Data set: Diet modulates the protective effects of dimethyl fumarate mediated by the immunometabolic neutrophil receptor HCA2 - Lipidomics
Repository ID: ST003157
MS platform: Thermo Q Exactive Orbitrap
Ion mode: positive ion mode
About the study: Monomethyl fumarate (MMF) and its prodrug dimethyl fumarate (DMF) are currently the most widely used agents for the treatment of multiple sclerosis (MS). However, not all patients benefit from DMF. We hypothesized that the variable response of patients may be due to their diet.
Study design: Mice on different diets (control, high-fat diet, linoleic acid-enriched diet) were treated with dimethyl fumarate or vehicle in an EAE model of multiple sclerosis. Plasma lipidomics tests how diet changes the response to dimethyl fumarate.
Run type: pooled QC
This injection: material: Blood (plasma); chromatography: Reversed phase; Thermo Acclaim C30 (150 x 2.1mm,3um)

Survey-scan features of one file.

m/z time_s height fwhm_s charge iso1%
738.4424 72 5.4e7 7 2 46
760.4554 72 4.1e7 9 2 81
716.4296 72 4.1e7 6 2 59
694.4167 72 3.5e7 4 2 71
782.4682 72 3.5e7 9 2 72
672.4036 72 2.9e7 6 2 68
542.3323 72 2.8e7 4 3 67
804.4812 72 2.0e7 13 2 86
650.3907 72 2.0e7 6 2 63
628.3778 72 1.9e7 6 2 55
557.6762 72 1.7e7 8 - -
826.4934 72 1.5e7 13 2 78
527.6570 72 1.5e7 4 - -
606.3651 72 1.5e7 4 2 47
871.0224 72 1.4e7 9 - -
848.5061 72 1.1e7 6 2 65
630.3837 72 1.1e7 8 - -
796.4702 72 1.0e7 7 - -
751.9423 72 1.0e7 4 2 89
762.9330 74 1.4e7 11 2 92
748.9074 74 1.4e7 9 2 58
770.9201 74 1.3e7 11 2 77
784.9478 74 1.2e7 9 2 50
584.3516 74 9.6e6 6 2 68
674.8821 74 9.4e6 11 2 78
806.9595 75 1.2e7 7 2 51
792.9327 75 1.1e7 13 2 64
814.9463 75 1.1e7 9 2 83
619.3074 75 1.0e7 12 - -
751.3844 77 6.3e7 8 2 66
773.3973 77 6.1e7 9 2 82
729.3716 77 5.8e7 8 2 77
795.4103 77 5.8e7 9 2 71
707.3588 77 5.7e7 8 2 59
721.3850 77 4.5e7 8 2 63
699.3720 77 4.3e7 8 2 47
817.4230 77 4.3e7 9 2 95
765.4104 77 4.2e7 8 2 68
743.3979 77 4.1e7 12 2 71
839.4363 77 3.9e7 9 2 87
861.4491 77 3.5e7 8 2 90
809.4365 77 3.4e7 8 2 65
685.3458 77 3.3e7 9 2 98
787.4236 77 3.3e7 9 2 81
831.4494 77 3.3e7 9 2 68
781.3843 77 3.1e7 8 2 64
825.4100 77 2.9e7 9 2 63
655.3460 77 2.9e7 9 2 45
677.3590 77 2.8e7 9 2 58
883.4620 77 2.8e7 9 2 92
759.3714 77 2.8e7 8 2 67
869.4360 77 2.8e7 11 2 61
803.3976 77 2.6e7 8 2 73
847.4230 77 2.4e7 8 2 78
663.3332 77 2.4e7 9 2 90
737.3585 77 2.2e7 8 2 83
853.4622 77 2.2e7 9 2 90
905.4754 77 2.1e7 9 2 75
715.3458 77 2.1e7 8 2 60
633.3331 77 1.7e7 9 2 58
641.3197 77 1.6e7 9 2 59
875.4759 77 1.6e7 9 2 93
891.4487 77 1.6e7 8 2 79
927.4882 77 1.5e7 9 2 112
913.4625 77 1.4e7 8 2 77
693.3327 77 1.4e7 8 2 70
740.9207 77 1.3e7 13 1 43
718.9082 77 1.2e7 12 2 64
897.4884 77 1.1e7 8 2 102
1287.7018 77 1.1e7 11 1 52
726.8942 77 1.1e7 11 2 79
1259.6489 77 1.1e7 6 1 49
949.5019 77 1.1e7 9 2 83
1435.7536 77 1.1e7 8 - -
1391.7274 77 1.0e7 11 1 61
1303.6765 77 9.7e6 6 - -
935.9757 77 9.5e6 11 - -
1347.7021 77 9.4e6 8 1 59
1199.6509 77 9.3e6 9 1 75
704.8819 79 9.7e6 12 2 66
279.1142 100 3.6e7 8 1 15
440.2741 109 1.6e7 10 1 21
468.3056 139 6.1e7 11 1 25
518.3211 139 2.6e7 12 1 27
516.3028 144 1.0e7 11 1 27
568.3360 146 1.7e8 11 1 33
494.3209 146 1.0e8 13 1 27
590.3176 146 1.6e7 11 1 27
566.3181 151 2.3e7 17 1 30
1109.6470 151 1.5e7 14 1 58
1111.6637 151 1.5e7 11 1 51
1037.6499 151 1.1e7 13 1 50
1013.6501 151 1.1e7 13 1 54
544.3364 154 6.2e8 13 1 33
1087.6650 154 6.5e7 11 1 58
1085.6477 154 3.0e7 13 1 61
526.3258 154 1.2e7 13 1 37
1063.6655 157 1.2e8 15 1 60
520.3367 159 1.5e9 12 1 29
1039.6663 159 2.5e8 12 1 57
502.3259 159 3.9e7 12 1 29
1061.6478 161 5.8e7 14 1 56
482.3210 161 1.3e7 14 - -
483.2450 163 1.2e7 21 1 23
455.2694 166 5.1e7 11 1 32
542.3182 166 4.1e7 21 1 31
546.3514 174 1.2e8 14 1 32
570.3512 176 7.3e7 12 1 34
518.3182 176 5.2e7 24 1 27
568.3333 176 1.9e7 14 1 29
592.3328 176 1.1e7 12 - -
459.2450 182 1.1e7 22 1 29
1013.6486 184 6.2e7 15 1 59
496.3368 188 1.4e9 15 1 27
991.6670 188 3.2e8 12 1 50
478.3263 188 3.9e7 12 1 25
1508.9805 188 1.5e7 12 1 130
1017.6817 194 1.2e8 15 1 55
1024.7252 194 3.5e7 11 1 52
1039.6635 194 2.5e7 18 1 73
522.3520 197 9.4e8 14 1 30
529.3956 197 2.3e8 14 1 27
1043.6967 197 1.1e8 12 1 59
1050.7405 197 5.0e7 12 1 55
504.3412 197 2.3e7 14 1 25
1072.7223 197 2.0e7 12 1 47
528.3892 197 1.5e7 12 - -
544.3334 200 4.5e7 16 1 26
1065.6782 200 4.5e7 11 1 62
485.2602 200 1.1e7 19 1 27
551.3772 200 9.3e6 16 - -
548.3668 207 2.9e7 13 1 32
645.0887 207 1.3e7 16 3 90
659.7639 207 1.2e7 16 3 96
674.4390 207 9.9e6 19 3 120
914.5901 210 1.3e7 19 2 91
630.4133 210 1.1e7 19 3 100
870.5642 213 2.3e7 16 2 86
892.5773 213 1.7e7 19 2 98
848.5513 216 2.1e7 19 2 93
482.3569 216 1.9e7 11 1 25
826.5384 216 1.8e7 17 2 94
510.3518 218 3.8e7 14 1 27
804.5255 218 1.5e7 14 2 82
782.5127 218 1.0e7 17 2 100
616.1725 221 2.6e7 18 1 40
508.3731 224 9.5e6 12 1 28
1069.7105 238 1.3e8 13 1 64
1070.2123 238 1.1e7 13 1 34
524.3680 242 1.7e9 13 1 29
1047.7290 242 2.9e8 11 1 58
506.3575 242 4.3e7 13 1 27
1593.0712 242 2.4e7 15 1 100
1331.3912 242 1.2e7 9 2 148
550.3831 244 3.4e7 12 1 30
546.3497 246 1.2e8 22 1 31
487.2765 246 2.8e7 19 1 29
538.3851 264 1.9e7 9 1 29
552.4009 290 1.6e7 10 1 31
650.4756 348 1.4e7 12 1 38
675.5431 415 3.1e7 12 1 41
697.5247 415 1.2e7 12 1 42
778.5371 417 1.4e7 14 1 48
678.5055 424 4.4e7 14 1 40
700.4875 424 9.4e6 14 1 39
804.5517 426 3.4e7 16 1 50
854.5675 426 3.0e7 12 1 56
701.5579 431 5.6e7 13 1 45
704.5208 431 3.1e7 14 1 41
723.5394 431 1.9e7 13 1 43
754.5367 437 4.8e7 13 1 47
830.5676 446 1.2e8 14 1 54
780.5520 446 1.1e8 17 1 48
852.5492 446 2.0e7 14 1 55
802.5338 446 1.7e7 17 1 50
608.4635 446 1.1e7 14 1 38
730.5368 450 1.4e8 14 1 46
752.5185 450 2.6e7 14 1 46
804.5516 455 2.2e7 13 1 47
756.5523 460 2.7e8 23 1 47
778.5339 460 4.4e7 21 1 45
689.5576 460 3.3e7 13 1 46
711.5396 460 1.0e7 13 1 44
792.5517 460 1.0e7 16 1 47
896.5364 463 1.1e7 14 1 51
806.5677 466 4.5e8 16 1 51
828.5487 466 6.6e7 16 1 54
881.5129 472 1.0e7 13 1 48
599.5019 474 3.8e7 13 1 44
876.5573 474 1.8e7 13 1 54
782.5684 479 7.7e8 15 1 49
804.5491 479 1.0e8 15 1 48
625.5178 479 1.8e7 15 1 44
1564.1271 479 1.5e7 12 1 101
1586.1090 479 1.5e7 12 1 96
856.5832 482 3.1e7 16 1 57
768.5534 482 2.3e7 16 1 43
872.5367 482 1.1e7 18 1 50
575.5023 486 1.2e7 13 1 41
794.5678 491 1.3e7 17 1 48
744.5530 496 5.3e7 16 1 46
779.5385 496 1.3e7 14 - -
1199.7716 496 9.4e6 11 1 80
1194.8166 499 4.1e7 11 1 79
828.5484 505 1.1e8 23 1 52
770.5678 505 2.9e7 19 1 45
1562.1093 505 1.0e7 12 1 92
806.5680 508 2.6e9 16 1 51
703.5732 508 5.9e8 13 1 44
1612.1272 508 1.6e8 13 1 104
1509.1330 508 5.9e7 13 1 92
1634.1087 508 4.2e7 16 1 110
725.5549 508 3.2e7 23 1 46
1531.1145 508 2.0e7 13 1 114
1638.1416 511 3.5e7 13 1 93
1513.0970 511 9.9e6 19 - -
832.5826 515 4.5e8 17 1 55
706.5367 515 1.2e8 17 1 44
1660.1234 515 1.3e7 16 1 103
738.6455 518 3.1e8 16 1 44
760.6273 518 4.4e7 16 1 46
854.5648 518 3.2e7 17 1 53
737.6395 518 1.4e7 16 - -
792.5882 521 2.3e7 16 1 51
732.5527 524 6.9e8 16 1 45
754.5341 524 6.2e7 9 1 40
1464.0971 524 1.2e7 13 - -
804.5483 527 9.3e7 20 1 49
1514.1121 527 6.8e7 16 1 104
729.5894 527 1.6e7 16 1 53
764.5210 527 1.5e7 16 1 42
858.5976 527 1.2e7 27 1 53
1536.0932 527 1.1e7 10 1 104
782.5680 531 5.2e9 17 1 48
1564.1281 531 5.7e8 13 1 99
1586.1084 531 3.9e7 23 1 107
786.5778 531 2.0e7 17 - -
2368.6705 531 1.9e7 13 - -
2369.1736 531 1.7e7 11 1 53
1546.0862 531 1.2e7 13 1 77
1977.3876 531 1.1e7 11 - -
1586.6097 531 1.1e7 13 1 66
2345.6793 531 9.4e6 17 1 134
570.5454 534 5.5e7 14 1 39
1524.1189 534 2.3e7 14 1 97
808.5820 538 1.5e9 13 1 52
1590.1421 538 1.7e8 14 1 101
1616.1582 538 4.4e7 13 1 107
830.5640 538 3.8e7 13 1 48
1612.1243 538 1.7e7 10 1 136
1567.1428 541 1.6e8 24 - -
805.6186 541 1.5e7 20 - -
2334.1781 541 1.0e7 20 - -
1563.1101 541 1.0e7 25 - -
1942.3968 541 9.8e6 24 - -
1540.1257 544 1.9e8 17 1 89
758.5110 544 3.3e7 17 1 49
2274.6894 544 2.6e7 10 1 61
1895.9082 544 1.7e7 10 - -
758.4762 544 1.6e7 14 1 51
758.6808 544 9.5e6 17 - -
758.5685 547 7.3e9 21 1 47
1516.1289 547 1.2e9 14 1 96
1538.1083 547 5.2e7 21 1 136
1917.3896 547 3.1e7 14 2 119
1543.5891 547 2.7e7 17 1 68
2295.6703 547 1.7e7 14 2 146
1945.8789 547 1.3e7 21 - -
1542.1428 551 3.7e8 18 1 87
780.5490 551 1.6e8 21 1 47
1538.6103 551 2.9e7 17 2 246
1929.8929 551 1.6e7 17 2 155
2321.6822 551 1.5e7 28 1 191
1540.6218 551 1.4e7 15 1 50
2322.1857 551 1.4e7 28 2 207
2308.6737 551 1.4e7 21 2 192
1159.3307 551 1.2e7 15 2 136
1942.8968 551 1.0e7 28 2 132
784.5829 555 2.2e9 19 1 49
1568.1560 555 1.0e8 24 1 82
740.5220 555 1.8e7 15 1 45
1564.6262 555 1.7e7 15 1 70
1569.6046 555 1.6e7 15 1 69
1173.3433 555 1.2e7 19 1 33
790.5706 555 1.1e7 15 1 63
1956.9150 555 9.9e6 21 1 63
806.5651 559 8.8e7 22 1 49
820.5827 562 2.9e7 17 1 49
766.5367 562 1.5e7 17 1 47
1559.1711 569 1.2e7 14 1 121
1533.1541 569 1.1e7 10 1 104
753.6131 572 1.9e9 18 1 44
775.5938 572 6.7e7 14 1 47
1511.1729 572 3.6e7 14 1 89
830.5650 572 2.5e7 27 1 50
1583.1704 572 1.3e7 11 1 106
808.5833 576 1.2e9 15 1 51
1561.1880 576 1.4e8 15 1 94
1537.1883 576 1.3e8 15 1 91
752.6072 576 1.3e8 18 - -
1506.2171 576 1.2e8 15 1 85
1592.1592 576 8.4e7 15 1 102
1568.1580 576 4.8e7 18 1 90
792.5885 576 4.4e7 18 1 50
1616.1587 576 4.1e7 15 1 107
1640.1655 576 3.6e7 15 1 93
1695.1370 576 2.2e7 11 1 100
1505.2110 576 1.5e7 15 - -
753.5563 576 1.1e7 18 1 41
627.5337 580 2.5e8 15 1 43
904.5892 580 1.2e8 15 1 53
746.5695 580 6.3e7 17 1 47
887.5625 580 4.1e7 15 1 47
818.6029 580 3.2e7 15 1 51
1671.1386 580 2.0e7 15 1 103
1775.1199 580 1.5e7 11 1 50
1791.1444 580 1.4e7 15 1 107
1587.2027 580 1.3e7 15 1 86
909.5450 580 1.2e7 17 1 59
834.5987 583 2.3e8 17 1 56
766.5740 583 8.2e7 17 1 50
856.5818 587 1.5e7 17 1 57
796.5844 593 1.1e8 19 1 51
807.6363 593 3.5e7 19 1 50
603.5345 593 2.7e7 13 1 43
818.5658 593 1.5e7 16 1 51
822.5995 593 1.2e7 19 1 55
880.5905 593 9.7e6 13 1 49
663.4540 600 6.1e8 13 1 47
1342.9277 600 2.3e8 13 1 94
607.3907 600 1.1e8 13 1 41
1347.8814 600 9.4e7 13 1 95
680.4796 600 9.2e7 13 1 49
685.4348 600 8.5e7 16 1 46
551.3281 600 3.2e7 13 1 37
495.2654 600 1.7e7 13 1 32
1325.9006 600 1.7e7 9 1 95
723.5097 600 1.2e7 13 - -
711.5659 600 1.1e7 13 1 45
742.5748 606 2.6e7 17 1 44
772.5857 609 2.1e8 17 1 49
768.5910 609 1.9e8 20 1 50
794.5681 609 3.0e7 17 1 47
790.5719 609 2.8e7 17 1 51
794.6048 613 1.7e8 17 1 51
816.5869 613 2.5e7 17 1 51
798.5993 613 2.2e7 20 1 54
724.5283 613 1.1e7 14 1 51
784.5853 617 6.1e8 18 1 48
806.5669 617 8.0e7 17 1 46
832.5828 617 3.1e7 20 1 48
1618.1748 620 2.4e7 17 1 108
860.6153 620 2.2e7 17 1 51
1644.1927 620 1.4e7 17 1 95
1640.1602 620 1.2e7 14 1 103
834.6006 623 1.2e9 14 1 53
856.5812 623 9.4e7 17 1 54
1668.1928 623 3.4e7 14 1 97
1691.1784 623 2.0e7 14 - -
734.5696 627 4.9e8 14 1 45
731.6065 627 6.1e7 17 1 46
744.5900 627 5.7e7 17 1 46
756.5511 627 3.1e7 14 1 46
1616.1592 627 1.3e7 14 1 110
771.6077 627 1.2e7 15 - -
1594.1767 630 4.5e7 15 1 94
1494.1460 630 3.8e7 18 1 93
627.5345 630 1.6e7 15 1 43
760.5853 638 4.2e9 21 1 47
1520.1625 638 4.5e8 14 1 92
782.5656 638 1.1e8 25 1 44
1542.1428 638 6.6e7 18 1 105
2302.7238 638 3.3e7 14 1 80
2303.2252 638 2.5e7 14 - -
1922.4334 638 1.9e7 14 2 124
1542.6451 638 1.7e7 14 1 73
2301.7212 638 1.3e7 14 - -
2315.7301 638 1.2e7 14 - -
1162.3557 638 1.0e7 18 2 152
2316.2320 638 9.7e6 14 - -
1935.4408 638 9.3e6 14 2 130
1546.1764 641 8.8e7 14 1 93
1568.1601 641 2.3e7 39 1 88
684.2032 644 1.8e7 14 1 67
1570.1772 648 1.4e8 14 1 95
836.6141 648 7.4e7 23 1 53
1592.1585 648 2.0e7 14 1 117
2402.7545 648 9.8e6 10 1 98
603.5347 648 9.6e6 17 1 43
810.6010 651 4.5e9 17 1 51
1620.1937 651 4.0e8 17 1 101
2429.7785 651 1.4e7 10 1 86
2025.4862 651 1.1e7 13 1 70
2429.2673 651 9.7e6 10 1 63
1642.6765 654 1.8e7 13 1 68
2452.2655 654 1.1e7 13 2 214
1631.1802 654 1.0e7 16 2 141
832.5806 658 1.1e8 19 1 52
1642.1745 658 5.2e7 16 1 121
1237.3789 658 9.5e6 13 2 172
